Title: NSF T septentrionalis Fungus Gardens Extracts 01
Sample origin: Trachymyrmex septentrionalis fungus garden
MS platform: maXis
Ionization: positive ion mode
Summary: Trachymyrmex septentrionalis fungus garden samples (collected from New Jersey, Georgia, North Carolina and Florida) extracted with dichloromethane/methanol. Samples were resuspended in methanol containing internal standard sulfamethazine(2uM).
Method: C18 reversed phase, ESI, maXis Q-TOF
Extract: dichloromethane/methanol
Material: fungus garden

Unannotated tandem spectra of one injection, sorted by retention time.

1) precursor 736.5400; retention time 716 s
|Mass|rel. int.|
|:---|:---|
|196.1654|53|
|311.2511|54|
|327.0746|115|
|445.2273|67|
|451.2100|63|
|453.2158|139|
|454.2191|96|
|481.3617|60|
|493.3865|60|
|495.3932|64|
|538.9475|76|
|577.5223|62|
|579.3654|182|
|580.3467|107|
|593.3821|454|
|594.3696|150|
|595.3809|93|
|598.5034|64|
|599.5041|242|
|639.4969|71|
|679.5353|75|
|719.5135|1000|
|720.5141|725|
|721.5282|154|
|732.5767|54|
|733.5527|93|
|734.9929|132|
|736.5510|77|

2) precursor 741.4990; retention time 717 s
|Mass|rel. int.|
|:---|:---|
|179.1807|36|
|195.0037|58|
|228.1110|42|
|260.0957|32|
|336.1270|35|
|393.2520|46|
|443.2340|43|
|549.4762|53|
|576.4258|33|
|577.5105|80|
|578.5213|93|
|595.2838|37|
|599.4967|76|
|599.5554|42|
|600.5027|111|
|603.5261|47|
|637.4647|36|
|639.4876|49|
|697.4807|50|
|698.4704|39|
|699.3969|35|
|721.5278|41|
|724.4763|32|
|726.9285|39|
|737.5889|33|
|738.6047|42|
|739.5969|34|
|741.4987|1000|

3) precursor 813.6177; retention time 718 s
|Mass|rel. int.|
|:---|:---|
|245.2207|35|
|267.1298|62|
|283.1720|43|
|306.1430|60|
|459.3294|30|
|508.3636|37|
|518.3894|31|
|531.3654|98|
|533.2341|33|
|559.3497|32|
|565.3525|45|
|565.4001|33|
|577.4147|48|
|603.5754|33|
|613.4746|50|
|629.5117|44|
|642.5120|70|
|643.5497|36|
|729.5383|34|
|757.4556|29|
|781.5613|52|
|796.5436|44|
|797.5725|38|
|809.5642|30|
|809.6215|30|
|810.5800|45|
|811.6080|124|
|813.6177|1000|

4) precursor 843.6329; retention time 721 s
|Mass|rel. int.|
|:---|:---|
|177.0925|70|
|233.0690|59|
|253.9322|43|
|259.0061|61|
|266.1464|65|
|267.1319|59|
|299.1233|48|
|320.2237|48|
|339.2872|43|
|369.2217|67|
|406.2496|48|
|540.3845|51|
|551.3345|48|
|561.3715|79|
|562.3748|47|
|563.3729|47|
|576.3929|44|
|589.4550|46|
|597.4689|55|
|599.4867|54|
|619.3960|48|
|763.4592|46|
|807.5784|274|
|808.5909|227|
|809.5792|56|
|840.6299|72|
|841.6230|281|
|843.6342|1000|

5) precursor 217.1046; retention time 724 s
|Mass|rel. int.|
|:---|:---|
|174.1042|125|
|182.0927|171|
|200.0794|192|
|217.1022|1000|

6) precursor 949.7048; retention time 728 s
|Mass|rel. int.|
|:---|:---|
|198.9684|70|
|224.1559|75|
|226.9551|93|
|232.0801|104|
|243.2044|71|
|246.8660|89|
|287.0056|91|
|295.2212|71|
|335.2594|89|
|521.4055|80|
|563.5093|78|
|637.4722|119|
|639.4794|89|
|653.4791|81|
|748.4915|127|
|749.4650|73|
|749.4957|72|
|763.5186|104|
|765.4752|82|
|788.5104|83|
|878.4686|73|
|893.4505|73|
|902.4355|71|
|945.7204|90|
|947.5381|102|
|947.6934|953|
|948.2031|71|
|949.7046|1000|

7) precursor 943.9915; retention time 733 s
|Mass|rel. int.|
|:---|:---|
|251.2377|129|
|288.9170|167|
|298.8750|131|
|312.8709|139|
|315.0898|280|
|331.9982|147|
|342.0410|155|
|354.3093|131|
|370.0558|214|
|530.7103|173|
|563.5053|184|
|564.5132|161|
|575.4813|198|
|577.5234|137|
|588.1639|137|
|597.1503|296|
|597.1945|220|
|599.1497|216|
|603.1675|133|
|604.1675|133|
|664.6074|129|
|680.6445|137|
|682.6159|545|
|699.0076|145|
|776.9678|135|
|831.2634|167|
|845.3077|165|
|943.9925|1000|

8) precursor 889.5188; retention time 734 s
|Mass|rel. int.|
|:---|:---|
|196.0595|120|
|251.2317|89|
|280.1755|80|
|296.8685|85|
|313.2683|294|
|325.2758|307|
|326.2794|93|
|332.2560|87|
|390.1078|103|
|434.2394|80|
|467.9532|108|
|477.9419|144|
|511.2645|99|
|555.1167|91|
|563.5021|1000|
|564.5049|503|
|565.5016|104|
|569.2355|88|
|599.3602|129|
|609.2664|110|
|639.3071|129|
|670.3954|100|
|680.7269|91|
|688.9919|95|
|706.5773|96|
|841.3511|163|
|853.0413|103|
|864.3983|81|

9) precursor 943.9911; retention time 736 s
|Mass|rel. int.|
|:---|:---|
|214.9169|230|
|232.9243|185|
|252.8914|116|
|279.9969|113|
|306.9198|119|
|362.9377|140|
|364.9761|151|
|401.0806|108|
|443.1765|147|
|601.6785|122|
|607.2120|134|
|668.2555|123|
|675.1829|133|
|682.6382|158|
|722.1268|116|
|734.6205|115|
|737.5005|125|
|737.9350|107|
|750.1616|224|
|764.4601|134|
|770.8019|154|
|773.0345|115|
|788.0423|138|
|801.2765|137|
|837.7831|140|
|903.5549|177|
|905.0431|120|
|943.9816|1000|

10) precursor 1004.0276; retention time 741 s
|Mass|rel. int.|
|:---|:---|
|214.9162|103|
|232.9431|107|
|246.9063|121|
|252.9576|86|
|282.9554|80|
|313.8872|101|
|432.7773|77|
|441.8718|83|
|474.1395|80|
|565.9907|76|
|621.1055|91|
|662.0710|107|
|710.1198|122|
|741.8690|81|
|753.6379|143|
|753.9016|96|
|768.6792|108|
|787.8727|86|
|790.4302|121|
|793.1409|93|
|878.9654|77|
|892.9009|93|
|922.0133|168|
|941.4171|153|
|944.0002|1000|
|945.0115|371|
|975.4713|88|
|982.3952|132|

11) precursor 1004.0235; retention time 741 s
|Mass|rel. int.|
|:---|:---|
|214.9235|98|
|232.9218|105|
|244.9149|99|
|246.8723|99|
|267.0465|84|
|286.8770|78|
|344.8848|91|
|377.0612|88|
|386.8890|89|
|410.2578|76|
|455.7623|98|
|555.8936|124|
|673.1967|69|
|748.1852|94|
|752.3185|85|
|791.6913|198|
|825.3151|124|
|829.9418|80|
|927.1952|72|
|929.4644|92|
|932.9944|72|
|943.9838|1000|
|944.1898|99|
|944.9874|182|
|945.0602|74|
|955.0463|76|
|983.9109|76|
|997.0717|127|

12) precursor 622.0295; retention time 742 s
|Mass|rel. int.|
|:---|:---|
|203.8107|81|
|203.8966|95|
|244.9207|115|
|291.9392|135|
|328.9633|91|
|360.8335|158|
|376.2473|88|
|376.9300|81|
|385.7312|112|
|390.2869|117|
|393.9811|141|
|408.8489|98|
|413.2998|100|
|413.9637|109|
|431.2097|121|
|435.0056|104|
|440.9006|124|
|456.8126|91|
|477.9886|79|
|499.6935|104|
|521.1531|88|
|530.8159|88|
|531.2672|96|
|532.1575|145|
|539.9963|131|
|561.7089|104|
|581.9070|108|
|622.0332|1000|

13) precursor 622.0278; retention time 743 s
|Mass|rel. int.|
|:---|:---|
|231.8632|84|
|232.9298|97|
|264.9262|125|
|268.8316|94|
|285.1754|85|
|291.9909|119|
|311.0792|113|
|318.8454|93|
|371.2889|138|
|382.8457|86|
|395.9610|93|
|438.1314|89|
|442.6742|137|
|458.9628|80|
|463.7301|71|
|464.1780|98|
|471.7010|79|
|496.2242|124|
|504.9479|111|
|505.7851|88|
|530.6342|77|
|539.9973|169|
|540.0356|111|
|541.3075|95|
|553.7068|97|
|558.0167|153|
|562.6341|112|
|622.0225|1000|

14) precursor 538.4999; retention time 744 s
|Mass|rel. int.|
|:---|:---|
|232.9278|472|
|257.0603|465|
|290.8135|507|
|294.8556|632|
|332.8289|694|
|338.8281|882|
|354.9721|688|
|367.2461|618|
|367.4470|493|
|371.7016|951|
|375.7747|542|
|379.7221|556|
|380.8629|681|
|384.7061|632|
|390.3011|514|
|402.3549|493|
|411.2939|486|
|429.8808|1000|
|430.8157|639|
|445.2769|528|
|454.9507|500|
|473.1607|486|
|482.7669|562|
|487.4565|618|
|496.8926|736|
|497.3381|958|
|498.7444|472|
|519.4920|569|

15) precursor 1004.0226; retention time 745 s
|Mass|rel. int.|
|:---|:---|
|190.9617|79|
|316.9182|82|
|325.9015|99|
|341.3014|69|
|374.2018|137|
|428.3802|95|
|463.2012|108|
|482.8080|113|
|523.9612|89|
|563.4888|118|
|697.9119|144|
|702.1201|70|
|711.6074|76|
|711.9682|78|
|737.6776|133|
|800.6738|82|
|842.0295|136|
|846.5699|116|
|852.5882|86|
|854.7615|144|
|863.2559|182|
|872.9605|90|
|922.0226|78|
|928.3195|73|
|943.9996|1000|
|944.9877|363|
|945.9979|105|
|983.9337|150|

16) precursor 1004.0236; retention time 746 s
|Mass|rel. int.|
|:---|:---|
|214.9166|65|
|230.8839|49|
|351.1695|68|
|418.8301|40|
|458.9100|42|
|471.3403|56|
|590.8246|84|
|604.3823|84|
|615.7694|43|
|636.4050|63|
|667.1740|60|
|688.7505|75|
|696.5446|48|
|720.6127|38|
|767.5356|49|
|774.6741|69|
|778.0446|50|
|778.5828|88|
|782.0157|92|
|800.6862|91|
|871.6038|52|
|905.1379|51|
|922.0226|69|
|922.2321|44|
|943.9948|1000|
|944.9940|120|
|946.7584|44|
|974.2926|62|

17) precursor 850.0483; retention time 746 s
|Mass|rel. int.|
|:---|:---|
|266.0481|75|
|302.0959|71|
|344.8380|98|
|414.8283|60|
|426.8591|79|
|453.2155|81|
|469.7113|65|
|473.1246|176|
|578.1071|117|
|581.4891|62|
|591.7024|62|
|612.7929|48|
|612.8988|86|
|612.9876|101|
|624.1920|78|
|624.6132|66|
|662.2226|87|
|662.4844|49|
|685.7854|65|
|708.5997|71|
|714.2302|96|
|737.4966|84|
|739.9167|61|
|780.6302|65|
|808.0049|1000|
|808.3290|75|
|808.9919|128|
|809.7245|49|

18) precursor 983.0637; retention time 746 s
|Mass|rel. int.|
|:---|:---|
|210.9640|55|
|257.0619|65|
|316.1657|72|
|359.1376|53|
|477.7824|104|
|482.8034|67|
|518.7164|61|
|537.0553|59|
|583.7806|62|
|675.7440|59|
|675.9859|73|
|704.1237|97|
|749.0981|60|
|752.7906|61|
|773.1544|79|
|775.9863|90|
|786.0425|62|
|791.2743|47|
|802.5274|40|
|829.0978|56|
|844.7296|85|
|877.5779|37|
|911.6678|88|
|922.0126|1000|
|923.0204|130|
|943.9928|42|
|962.6655|37|
|980.0165|41|

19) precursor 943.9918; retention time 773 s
|Mass|rel. int.|
|:---|:---|
|338.3737|43|
|386.9782|112|
|387.8900|86|
|424.9732|102|
|492.8361|71|
|500.9356|60|
|518.8458|62|
|538.9424|71|
|598.9332|56|
|638.8168|111|
|682.6987|50|
|685.1258|51|
|691.6555|83|
|723.7849|55|
|735.8150|61|
|737.5870|55|
|753.8063|46|
|758.7852|46|
|761.7775|49|
|775.1112|61|
|785.2909|41|
|787.5522|48|
|814.8420|113|
|816.7857|45|
|826.7144|42|
|852.0533|81|
|939.2819|49|
|944.0010|1000|

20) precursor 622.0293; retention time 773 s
|Mass|rel. int.|
|:---|:---|
|190.9793|209|
|292.9738|58|
|331.9606|48|
|353.9489|121|
|359.1601|65|
|389.8284|130|
|389.8687|74|
|393.9743|119|
|430.2552|83|
|444.4854|161|
|470.8412|55|
|477.9900|82|
|480.8673|62|
|481.8655|77|
|483.8265|84|
|530.7030|49|
|540.0073|134|
|541.0001|79|
|572.9669|77|
|607.8342|58|
|622.0291|1000|

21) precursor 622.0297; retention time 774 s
|Mass|rel. int.|
|:---|:---|
|243.9459|68|
|285.9449|63|
|296.8617|87|
|305.7264|59|
|330.8452|88|
|345.9591|89|
|375.9005|93|
|380.9297|112|
|394.9456|92|
|411.9928|181|
|415.9616|43|
|421.8817|92|
|447.9760|87|
|457.9214|65|
|478.0037|157|
|478.9843|63|
|483.9046|84|
|487.3824|139|
|501.1706|70|
|525.1368|73|
|528.7374|77|
|540.0065|157|
|558.0338|66|
|622.0360|1000|

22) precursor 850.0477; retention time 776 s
|Mass|rel. int.|
|:---|:---|
|324.9320|145|
|348.9815|97|
|360.3245|65|
|372.8451|110|
|504.9055|54|
|585.9514|89|
|598.8434|51|
|634.7712|111|
|638.7390|83|
|645.8591|114|
|648.9022|117|
|649.7723|89|
|658.8065|94|
|663.7859|56|
|673.1398|87|
|677.0211|52|
|678.7991|69|
|790.0092|107|
|807.9995|1000|
|808.4500|38|
|808.9989|229|
|810.0081|80|

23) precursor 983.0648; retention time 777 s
|Mass|rel. int.|
|:---|:---|
|469.9022|96|
|500.8276|103|
|574.7301|52|
|604.6989|70|
|732.7409|64|
|758.8661|44|
|804.6827|86|
|814.7784|55|
|822.7773|132|
|824.1195|47|
|856.7646|84|
|883.0457|37|
|922.0060|1000|
|922.9971|217|
|923.0613|51|
|943.9890|36|
|980.0226|45|

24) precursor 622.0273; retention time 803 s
|Mass|rel. int.|
|:---|:---|
|244.9211|100|
|301.9305|140|
|332.9151|71|
|391.0594|90|
|398.8875|134|
|401.0197|92|
|413.9774|198|
|418.8855|86|
|463.1874|102|
|477.9814|168|
|503.8264|78|
|511.0855|112|
|521.8037|50|
|540.0029|100|
|558.0080|92|
|604.1125|106|
|613.3600|62|
|622.0266|1000|

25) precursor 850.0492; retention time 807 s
|Mass|rel. int.|
|:---|:---|
|407.0513|64|
|413.0399|68|
|448.5169|75|
|540.0721|63|
|583.0665|42|
|599.2759|80|
|609.5597|75|
|610.5425|54|
|620.6445|62|
|637.0035|54|
|643.8588|114|
|652.8475|90|
|661.7904|104|
|692.6227|54|
|700.0074|33|
|719.7350|55|
|724.9509|57|
|732.8130|68|
|806.3334|36|
|807.9977|1000|
|808.3717|34|
|809.0165|286|
|810.0515|58|
|817.0981|120|
|818.1426|32|

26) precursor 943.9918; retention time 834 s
|Mass|rel. int.|
|:---|:---|
|270.1057|40|
|453.6976|45|
|599.3407|62|
|611.1957|56|
|621.4586|22|
|622.0389|52|
|626.0302|61|
|640.7393|35|
|666.2360|42|
|683.8520|35|
|688.8656|30|
|688.9581|31|
|694.7245|38|
|700.7682|46|
|709.2015|22|
|726.7535|48|
|730.6623|37|
|737.7792|35|
|765.0443|33|
|772.0865|35|
|784.6635|37|
|814.8958|36|
|817.9039|37|
|842.9230|31|
|908.0307|23|
|928.5016|27|
|943.9885|1000|

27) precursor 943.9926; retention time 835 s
|Mass|rel. int.|
|:---|:---|
|276.9013|72|
|403.7603|38|
|406.1241|79|
|411.8513|95|
|498.9659|56|
|564.5507|58|
|572.6207|71|
|576.9899|81|
|601.0106|43|
|606.7433|73|
|645.7427|46|
|670.6284|72|
|716.6171|70|
|728.8509|89|
|747.0829|50|
|748.8284|38|
|755.1370|56|
|776.7213|68|
|800.6870|43|
|808.7342|84|
|812.9446|55|
|817.8044|61|
|935.5054|44|
|943.9913|1000|

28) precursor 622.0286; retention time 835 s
|Mass|rel. int.|
|:---|:---|
|261.8107|136|
|274.9265|102|
|309.1581|106|
|313.2003|134|
|328.9462|93|
|351.9450|127|
|392.8607|69|
|396.8582|85|
|400.0183|79|
|423.2850|222|
|458.3362|130|
|470.8158|86|
|504.9076|158|
|511.0811|120|
|518.7837|113|
|526.0189|86|
|540.0094|227|
|541.0098|199|
|541.1832|58|
|558.8807|104|
|622.0309|1000|

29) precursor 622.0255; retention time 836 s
|Mass|rel. int.|
|:---|:---|
|298.9490|125|
|354.9130|33|
|366.8590|62|
|386.9781|97|
|391.9205|76|
|455.9881|61|
|463.7428|58|
|475.9955|60|
|477.9766|112|
|479.5404|75|
|480.0056|70|
|490.0927|112|
|490.8089|37|
|495.9877|55|
|513.1572|74|
|537.9586|87|
|540.0016|97|
|542.9727|48|
|583.9290|65|
|622.0308|1000|

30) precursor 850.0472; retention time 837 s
|Mass|rel. int.|
|:---|:---|
|452.9103|96|
|472.6664|89|
|473.0892|78|
|510.9621|131|
|513.7752|91|
|514.6924|64|
|537.7967|67|
|573.8698|129|
|574.8450|51|
|596.9044|83|
|625.8839|85|
|626.8165|89|
|631.7820|89|
|632.5876|167|
|636.9089|83|
|654.6277|107|
|668.7631|47|
|676.9840|98|
|682.9769|58|
|689.8789|136|
|696.7983|78|
|704.6501|62|
|723.0425|73|
|808.0052|1000|
|809.0002|138|

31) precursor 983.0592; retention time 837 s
|Mass|rel. int.|
|:---|:---|
|219.0942|105|
|227.0327|135|
|410.9551|235|
|416.9489|90|
|431.1077|155|
|451.9529|127|
|516.7872|76|
|545.9927|123|
|555.7575|112|
|618.7088|146|
|628.9345|72|
|673.6954|60|
|674.8188|86|
|681.6516|62|
|700.8253|97|
|716.8949|98|
|756.0807|105|
|760.6097|116|
|761.6044|171|
|762.8152|63|
|771.7482|91|
|774.8828|86|
|780.6914|93|
|786.3830|100|
|922.0179|1000|
|923.0226|107|
|944.9835|88|

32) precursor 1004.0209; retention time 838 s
|Mass|rel. int.|
|:---|:---|
|367.9490|92|
|453.9313|120|
|590.8499|55|
|592.9183|53|
|602.6692|44|
|633.6741|93|
|658.7451|51|
|667.8661|76|
|668.8159|65|
|668.9562|108|
|676.9243|44|
|716.8657|135|
|748.7839|69|
|752.6845|82|
|774.1096|88|
|776.8652|54|
|779.7607|45|
|820.0551|64|
|822.9237|42|
|827.8406|118|
|839.0206|89|
|848.0917|60|
|877.8594|60|
|902.0405|82|
|922.0094|85|
|943.9916|1000|
|944.9926|233|
|992.6891|89|
